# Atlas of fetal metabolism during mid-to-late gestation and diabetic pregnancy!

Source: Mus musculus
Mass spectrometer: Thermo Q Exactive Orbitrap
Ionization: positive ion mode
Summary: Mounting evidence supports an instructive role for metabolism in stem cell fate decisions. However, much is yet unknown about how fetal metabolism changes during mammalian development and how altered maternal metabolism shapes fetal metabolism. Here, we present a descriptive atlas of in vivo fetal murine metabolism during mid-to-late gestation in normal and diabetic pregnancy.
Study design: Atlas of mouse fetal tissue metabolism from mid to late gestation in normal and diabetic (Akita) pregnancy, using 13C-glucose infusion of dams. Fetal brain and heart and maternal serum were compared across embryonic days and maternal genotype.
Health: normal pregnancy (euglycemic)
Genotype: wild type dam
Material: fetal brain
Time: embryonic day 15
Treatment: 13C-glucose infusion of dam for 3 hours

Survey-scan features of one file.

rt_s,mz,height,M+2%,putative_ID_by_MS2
83,590.3581,1.2e6,-,
83,904.5865,1.1e6,-,
83,532.3529,7.9e5,-,
83,518.3373,6.0e5,-,
83,812.5430,4.3e5,-,
85,504.3218,4.4e7,5,
85,654.3294,4.6e6,-,
85,638.3343,1.4e6,-,
85,836.5406,1.3e6,-,
85,487.2947,1.3e6,-,
85,764.5188,1.2e6,-,
85,748.5237,9.4e5,-,
85,766.5312,9.1e5,-,
85,790.5339,7.5e5,-,
85,680.4779,7.2e5,-,
85,902.5737,6.7e5,-,
85,792.5494,6.1e5,-,
85,740.5195,5.7e5,-,
85,724.5250,5.5e5,-,
85,774.5395,5.1e5,-,
85,884.5391,4.3e5,-,
85,672.3401,3.1e5,-,
85,801.5493,3.0e5,-,
88,808.5811,1.0e7,-,
88,806.5658,9.0e6,-,
88,810.5968,7.6e6,19,
88,780.5504,4.3e6,-,
88,768.5649,3.0e6,16,
88,834.5966,2.8e6,-,PC 40:6; C48H84NO8P [M+H]+
88,832.5814,2.6e6,-,C48H82NO8P [M+H]+
88,804.5503,1.6e6,-,
88,836.6110,1.6e6,-,
88,86.9511,1.2e6,-,
88,750.5379,6.9e5,-,
88,282.2189,6.7e5,-,
88,830.5659,6.0e5,-,
88,918.5727,5.9e5,-,
88,87.0626,5.7e5,-,
88,89.8417,5.1e5,-,
88,89.6178,4.6e5,-,
88,87.3989,4.4e5,-,
88,792.5862,4.1e5,-,
88,716.5194,3.5e5,-,
88,854.5659,3.3e5,-,
88,351.2416,3.2e5,-,
88,389.2521,3.1e5,-,
88,419.3139,3.1e5,-,C26H43O4+
88,441.7861,2.9e5,-,
88,858.5969,2.7e5,-,
88,862.6261,2.6e5,-,
88,752.5540,2.6e5,-,
88,359.3141,2.5e5,-,
88,860.6120,2.5e5,-,
88,87.5105,2.3e5,-,
88,89.9532,2.3e5,-,
91,732.5505,5.6e7,17,
91,760.5814,4.4e7,13,PC 34:1; C42H82NO8P [M+H]+
91,758.5661,2.6e7,-,
91,782.5659,2.1e7,-,
91,730.5350,1.1e7,-,
91,706.5350,1.1e7,14,PC 30:0; C38H76NO8P [M+H]+
91,704.5195,9.0e6,-,
91,786.5976,8.8e6,22,PC 36:2; C44H84NO8P [M+H]+
91,502.3142,5.1e6,-,
91,756.5504,4.2e6,-,
91,81.3939,3.3e6,-,
91,84.5084,2.4e6,-,
91,678.5037,2.1e6,12,
91,754.5348,1.9e6,-,
91,728.5194,1.7e6,-,
91,84.2845,1.5e6,-,
91,81.5054,1.4e6,-,
91,84.6199,1.0e6,-,
91,702.5035,7.7e5,-,
91,338.3402,7.6e5,-,
91,282.2472,7.1e5,-,
91,384.7703,6.8e5,-,
91,485.2878,6.7e5,-,
91,466.1737,6.5e5,-,
91,81.1699,6.5e5,-,
91,84.3960,6.4e5,-,
91,619.6109,6.3e5,-,
91,778.5351,6.3e5,-,
91,746.5656,6.2e5,-,
91,78.5033,5.5e5,-,
91,450.3770,5.5e5,-,
91,718.5351,5.1e5,-,
91,78.2793,4.7e5,-,
91,744.5874,4.7e5,-,
91,394.3510,4.5e5,-,
91,271.2255,4.3e5,-,
91,293.1895,4.0e5,-,
91,279.1581,4.0e5,-,
91,312.3245,3.8e5,-,
91,710.5464,3.8e5,50,
91,90.0657,3.6e5,-,
91,726.5039,3.4e5,-,
91,744.5507,3.4e5,-,
91,818.6025,3.3e5,-,
91,256.8494,3.2e5,-,
91,444.3301,3.0e5,-,
91,364.3407,3.0e5,-,
91,87.1751,2.9e5,-,
91,742.6342,2.9e5,-,
91,81.6168,2.8e5,-,
91,526.4289,2.8e5,-,
91,84.7314,2.7e5,-,
91,391.2825,2.6e5,-,
91,488.3563,2.6e5,-,
91,408.3668,2.6e5,-,
91,84.0605,2.4e5,-,
91,400.3042,2.3e5,-,
91,452.3195,2.3e5,-,
94,282.3310,2.3e6,-,
94,468.1891,1.7e6,-,
94,310.3090,1.6e6,-,
94,282.4043,1.5e6,-,
94,451.1626,1.0e6,-,
94,563.5024,8.2e5,-,
94,746.6021,8.2e5,21,
94,282.2987,8.0e5,-,
94,718.5715,7.6e5,-,
94,794.6009,7.2e5,28,
94,247.2410,5.6e5,-,
94,593.5954,5.3e5,-,
94,282.2116,5.1e5,-,
94,299.2569,4.7e5,-,
94,325.3199,4.6e5,-,
94,323.3044,3.7e5,-,
94,198.1845,3.6e5,-,
94,564.7020,3.0e5,-,
94,304.2469,2.9e5,-,
94,424.3615,2.3e5,-,
97,282.2777,3.4e8,2,
97,563.5486,1.4e8,9,
97,280.2625,8.7e7,3,
97,561.5332,3.1e7,-,
97,299.3043,1.8e7,2,C18H39N2O+
97,297.2887,1.0e7,-,
97,284.2934,9.6e6,-,
97,263.2358,2.7e6,-,C18H31O+
97,404.2180,2.4e6,12,
97,559.5176,2.3e6,-,
97,535.5177,2.2e6,-,
97,387.1914,1.8e6,-,
97,265.2514,1.7e6,-,
97,591.5795,1.3e6,-,
97,243.1819,9.4e5,-,
97,668.4628,6.1e5,-,
97,245.2253,4.4e5,-,
97,438.3773,3.9e5,-,
97,540.5516,3.4e5,-,
97,350.3250,3.3e5,-,
97,482.4033,3.3e5,-,
97,140.8854,3.3e5,-,
97,390.3196,3.3e5,-,
97,83.0848,3.0e5,-,
97,301.3200,2.7e5,-,
97,273.2891,2.7e5,-,
100,256.2624,1.9e7,1,
100,537.5333,1.8e7,6,C34H69N2O2+
100,404.2051,7.9e6,4,C22H30NO6+
100,298.2728,4.2e6,-,
100,278.2469,4.1e6,13,
100,387.1784,2.2e6,-,
100,282.2940,2.2e6,-,
100,316.3195,2.2e6,-,
100,228.2313,1.4e6,-,
100,509.5020,1.3e6,-,
100,282.2440,6.2e5,-,
100,280.2784,6.1e5,-,
100,420.2001,6.0e5,-,
100,70.5687,5.9e5,-,
100,282.3423,5.8e5,-,
100,703.5716,4.3e5,-,
100,282.3170,4.2e5,-,
100,270.2416,4.2e5,-,
100,481.4708,4.2e5,-,
100,482.3222,4.0e5,-,
100,308.2207,3.7e5,-,
100,72.0439,3.0e5,-,
100,184.1689,2.8e5,-,
100,306.2985,2.3e5,-,
103,296.2570,4.5e6,-,
103,316.2832,2.8e6,-,C18H38NO3+
103,282.3255,1.6e6,-,
103,294.2416,1.6e6,-,
103,314.2675,1.5e6,-,
103,282.1538,1.4e6,-,
103,312.2518,1.4e6,-,
103,200.2001,9.6e5,-,
103,310.2362,9.1e5,-,
103,511.5179,8.1e5,-,
103,292.2258,7.1e5,-,
103,426.3561,6.1e5,-,
103,428.3721,5.5e5,-,
103,282.3125,5.0e5,-,
103,282.2523,4.6e5,-,
103,219.1864,4.6e5,-,
103,436.1945,4.5e5,-,
103,280.3096,4.2e5,-,
103,191.1634,4.1e5,-,
103,283.2260,4.0e5,-,
103,283.1163,4.0e5,-,
103,280.1367,3.9e5,-,
103,403.1735,3.3e5,-,
103,526.2906,3.3e5,-,
103,454.2911,3.1e5,-,
103,341.3148,2.7e5,-,
103,401.1578,2.6e5,-,
106,258.2782,7.8e6,-,
106,288.2883,6.6e6,-,
106,163.1323,4.2e6,-,
106,524.3690,2.0e6,-,LPC 18:0; C26H54NO7P [M+H]+
106,400.3406,1.7e6,-,
106,282.2647,1.3e6,-,
106,180.1588,1.3e6,-,
106,522.3536,8.3e5,-,
106,419.1682,7.1e5,-,
106,276.2314,5.9e5,-,
106,328.2467,5.4e5,-,
106,304.2596,5.2e5,-,
106,398.3246,4.5e5,-,
106,251.1844,3.2e5,-,
106,424.3404,3.0e5,-,
106,502.2916,3.0e5,-,
106,302.2442,2.6e5,-,
106,225.1477,2.3e5,-,
106,330.3352,2.3e5,-,
109,496.3377,5.6e6,6,LPC 16:0; C24H50NO7P [M+H]+
109,227.1633,1.4e6,-,
109,372.3093,5.8e5,-,
109,264.2080,4.7e5,-,
109,186.1482,4.5e5,-,
109,330.2622,4.4e5,-,
109,292.2388,4.2e5,-,
109,209.1529,3.9e5,-,
109,494.3220,3.7e5,-,
109,262.2003,3.4e5,-,
109,370.2935,3.3e5,-,
109,327.3355,3.2e5,-,
109,544.3379,2.7e5,-,
109,300.2888,2.6e5,-,
109,309.2257,2.5e5,-,
111,230.2470,1.7e7,1,
111,241.1901,3.0e6,-,
111,172.1326,2.2e6,-,
111,212.1638,5.6e5,-,
111,468.3062,3.6e5,-,
111,344.2782,3.0e5,-,
111,416.3355,2.8e5,-,
111,244.2262,2.3e5,-,
114,135.1012,2.6e6,-,
114,229.1902,1.1e6,-,
114,300.2000,8.8e5,-,
114,152.1276,6.6e5,-,
114,302.1949,6.1e5,-,
114,190.1431,5.5e5,-,
114,165.1117,4.0e5,-,
114,170.1533,3.2e5,-,
114,344.2263,3.0e5,-,
114,182.1381,2.8e5,-,
114,188.1639,2.6e5,-,
117,192.1588,1.4e8,-,Triisopropanolamine; C9H21NO3 [M+H]+
117,174.1483,2.1e6,-,
117,256.1744,1.1e6,-,
117,143.1062,9.7e5,-,
117,275.1415,9.1e5,-,
117,167.1061,6.6e5,-,
117,239.1479,6.5e5,-,
117,185.1166,6.3e5,-,
117,88.0752,4.2e5,-,
117,193.1555,3.1e5,-,
117,290.1947,2.3e5,-,
120,201.1591,2.2e7,-,
120,256.1299,1.7e6,-,
120,184.1327,1.6e6,-,
120,247.1656,1.6e6,-,
120,195.1221,6.7e5,-,
120,160.1326,5.4e5,-,
120,156.1378,4.8e5,-,
120,192.1864,4.7e5,-,
120,202.1432,3.1e5,-,
120,185.1278,2.4e5,-,
120,332.2415,2.4e5,-,
120,310.2212,2.2e5,-,
123,376.3405,6.4e5,-,
123,260.1846,4.5e5,20,
123,313.3199,3.8e5,-,
123,114.0913,3.3e5,-,
123,342.3100,3.3e5,-,
123,381.2959,2.4e5,-,
126,385.3408,4.7e5,-,
126,170.1170,2.6e5,-,
129,188.1276,3.8e5,-,
129,192.0683,2.7e5,-,
133,198.0519,2.5e6,-,
133,181.0254,1.3e6,-,
133,222.0517,3.6e5,-,
133,190.1067,3.4e5,-,C8H16NO4+
139,298.0956,3.2e6,4,5'-methylthioadenosine; C11H15N5O3S [M+H]+
145,148.0422,5.4e5,5,
152,144.9817,4.8e5,42,
155,123.0551,7.1e6,-,C6H6N2O [M+H]+
158,202.1795,2.9e5,-,
161,153.0653,1.1e6,-,C7H8N2O2 [M+H]+
164,246.1691,5.0e5,-,
164,250.0925,2.6e5,-,
171,234.0761,7.8e5,-,
177,168.0650,4.3e5,-,
180,232.1535,4.2e6,-,C11H22NO4+
180,234.1601,1.7e6,13,
202,242.0990,1.6e6,1,pantothenic acid; C9H17NO5 [M+Na]+
206,268.1029,1.1e6,3,C10H14N5O4+
209,220.1171,1.7e7,1,pantothenic acid; C9H17NO5 [M+H]+
212,239.1381,6.1e5,-,
212,220.1129,3.1e5,-,
212,323.1798,2.9e5,-,
212,202.1067,2.5e5,-,C9H16NO4+
215,136.0614,1.3e6,-,
215,258.1074,3.1e5,-,
222,132.0652,9.3e5,7,C5H10NO3+
225,166.0857,9.5e6,-,C9H12NO2+
231,218.1379,1.1e6,-,
231,166.0724,3.5e5,-,
231,114.0550,2.9e5,-,
234,114.0661,4.6e6,1,
234,219.1412,3.9e5,-,
237,166.0614,3.7e5,10,
237,166.0280,2.7e5,-,
240,166.0856,4.0e7,-,C9H12NO2+
240,120.0806,4.3e6,-,C8H10N+
240,158.1171,1.4e6,-,C8H16NO2+
240,377.1724,5.9e5,-,
240,226.0813,4.5e5,-,
240,241.1536,3.2e5,-,
240,331.1636,2.6e5,-,
243,298.1132,3.3e5,-,
247,166.0726,3.9e5,-,
247,166.1432,2.8e5,-,
253,137.0803,1.2e6,-,
253,302.1234,9.8e5,-,
253,154.1068,4.2e5,-,
259,88.0760,8.1e5,-,
259,240.1081,6.8e5,-,
263,137.0453,1.3e7,1,
263,262.1638,3.2e5,-,
266,268.1392,3.9e6,1,
266,144.1014,3.4e6,-,
266,228.0969,4.3e5,5,
266,343.1881,4.1e5,6,
266,219.0966,3.6e5,-,
269,132.1015,3.2e7,-,
269,133.1048,2.2e6,-,
269,162.0755,1.6e6,-,Glutamic acid gamma methyl ester; C6H11NO4 [M+H]+
269,209.0912,1.3e6,-,Kynurenine; C10H12N2O3 [M+H]+
269,86.0967,1.0e6,-,
269,164.0823,4.6e5,-,
269,163.0788,4.3e5,-,
269,204.0927,3.7e5,-,
269,217.0674,2.9e5,-,
272,159.0272,1.0e6,-,
272,204.1982,4.5e5,-,
272,204.0429,4.2e5,-,
272,204.1563,3.9e5,-,
272,204.1302,3.4e5,-,
272,132.1412,3.0e5,-,
272,295.0649,2.5e5,-,
276,204.1222,7.2e7,-,C9H18NO4+
276,206.1288,2.4e7,1,
276,175.0010,2.6e5,7,
276,132.0962,2.5e5,-,
279,121.0718,3.5e6,1,
279,119.0894,7.7e5,-,
279,204.1522,5.0e5,10,
279,204.1123,4.7e5,24,
279,132.1168,2.6e5,-,
282,86.0967,9.8e5,-,
282,118.0712,3.5e5,-,
285,133.0313,8.8e5,-,
285,204.1144,4.0e5,28,
288,118.0519,7.8e5,-,
288,286.0955,7.3e5,4,
288,118.1193,5.3e5,-,
288,118.0816,5.1e5,-,
288,204.0449,4.9e5,-,
288,104.0529,3.2e5,-,
288,132.0606,2.4e5,-,
291,150.0578,2.5e7,4,Methionine; C5H11NO2S [M+H]+
291,151.0611,1.8e6,4,
291,133.0314,1.8e6,4,
291,189.0863,5.4e5,8,Aceglutamide; C7H12N2O4 [M+H]+
291,118.0905,5.1e5,-,
291,119.0831,2.6e5,-,
291,291.0686,2.6e5,-,
295,118.0861,7.2e7,-,
295,119.0894,3.8e6,-,
295,248.1482,3.5e6,23,CAR 4:0;O; C11H21NO5 [M+H]+
295,269.0868,5.3e5,-,
295,361.1444,3.5e5,-,
